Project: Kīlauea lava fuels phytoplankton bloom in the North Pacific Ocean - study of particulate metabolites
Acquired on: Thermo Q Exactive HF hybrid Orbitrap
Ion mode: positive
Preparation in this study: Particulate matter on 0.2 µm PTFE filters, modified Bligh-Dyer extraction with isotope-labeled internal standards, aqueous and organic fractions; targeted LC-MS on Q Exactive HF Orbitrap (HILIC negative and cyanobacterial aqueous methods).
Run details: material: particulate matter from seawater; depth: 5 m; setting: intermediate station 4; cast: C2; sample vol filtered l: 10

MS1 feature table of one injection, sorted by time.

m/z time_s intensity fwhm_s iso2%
238.820 41 4.9e5 2 -
840.400 41 4.8e5 1 -
830.432 41 4.8e5 2 -
396.736 41 4.8e5 1 -
98.920 41 4.5e5 2 -
175.913 41 4.4e5 1 -
842.395 41 4.3e5 1 -
788.433 41 4.1e5 1 -
708.480 41 4.0e5 1 -
496.644 41 4.0e5 1 -
758.451 41 4.0e5 1 -
502.633 41 3.9e5 1 -
653.531 41 3.9e5 1 -
832.429 41 3.9e5 1 -
590.566 41 3.9e5 1 -
604.546 41 3.8e5 1 -
728.478 41 3.8e5 1 -
838.404 41 3.8e5 1 -
214.942 41 3.8e5 1 -
714.471 41 3.7e5 1 -
818.407 41 3.7e5 1 -
333.811 41 3.6e5 2 -
368.715 41 3.6e5 2 -
538.598 41 3.5e5 1 -
740.456 41 3.5e5 1 -
289.833 41 3.5e5 2 -
250.800 41 3.4e5 1 -
650.522 41 3.3e5 1 -
160.020 41 3.3e5 1 -
102.971 41 3.3e5 1 -
338.778 41 3.2e5 1 -
185.023 41 3.0e5 1 -
480.640 41 3.0e5 1 -
654.560 41 8.5e5 2 -
650.566 41 7.9e5 1 -
792.471 41 7.6e5 2 -
112.896 41 6.7e5 2 -
202.856 41 6.1e5 1 -
714.515 41 5.3e5 2 -
306.808 41 5.3e5 4 -
283.884 41 3.7e5 3 -
436.704 41 3.6e5 2 -
406.765 41 3.2e5 6 -
458.697 42 8.6e5 2 -
606.630 42 8.4e5 1 -
662.592 42 8.3e5 2 -
620.592 42 8.3e5 2 -
200.877 42 8.3e5 4 -
790.474 42 8.0e5 2 -
242.000 42 7.9e5 3 -
562.634 42 7.8e5 2 -
474.693 42 7.7e5 2 -
504.676 42 7.6e5 1 -
318.792 42 7.1e5 4 -
454.702 42 6.6e5 2 -
514.659 42 6.5e5 2 -
532.651 42 6.5e5 1 -
516.656 42 6.3e5 2 -
730.518 42 6.0e5 1 -
540.640 42 5.7e5 3 -
660.595 42 5.6e5 2 -
225.926 42 5.5e5 3 -
552.621 42 5.3e5 1 -
678.551 42 5.2e5 1 -
494.662 42 5.2e5 1 -
260.833 42 5.1e5 4 -
202.874 42 5.1e5 4 -
482.681 42 4.9e5 2 -
446.717 42 4.5e5 2 -
270.844 42 4.5e5 2 -
285.882 42 3.9e5 4 -
222.626 42 3.7e5 6 -
227.923 42 3.7e5 3 -
169.964 42 3.6e5 5 -
246.852 42 9.2e5 3 -
484.721 42 9.1e5 2 -
682.589 42 9.0e5 2 -
186.896 42 8.8e5 4 -
742.545 42 8.2e5 2 -
744.541 42 7.9e5 2 -
740.548 42 7.7e5 1 -
750.577 42 7.5e5 2 -
800.503 42 7.5e5 2 -
548.672 42 7.5e5 2 -
622.633 42 7.2e5 2 -
342.779 42 6.8e5 2 -
277.098 42 6.8e5 4 -
664.589 42 6.6e5 2 -
810.532 42 6.3e5 1 -
444.737 42 6.2e5 2 -
468.726 42 6.2e5 1 -
720.550 42 6.0e5 2 -
386.779 42 5.2e5 2 -
542.680 42 5.1e5 2 -
446.734 42 4.4e5 2 -
502.695 42 4.4e5 2 -
107.967 42 3.6e5 3 -
788.537 42 3.2e5 2 -
614.662 42 9.2e5 2 -
194.928 42 9.0e5 2 -
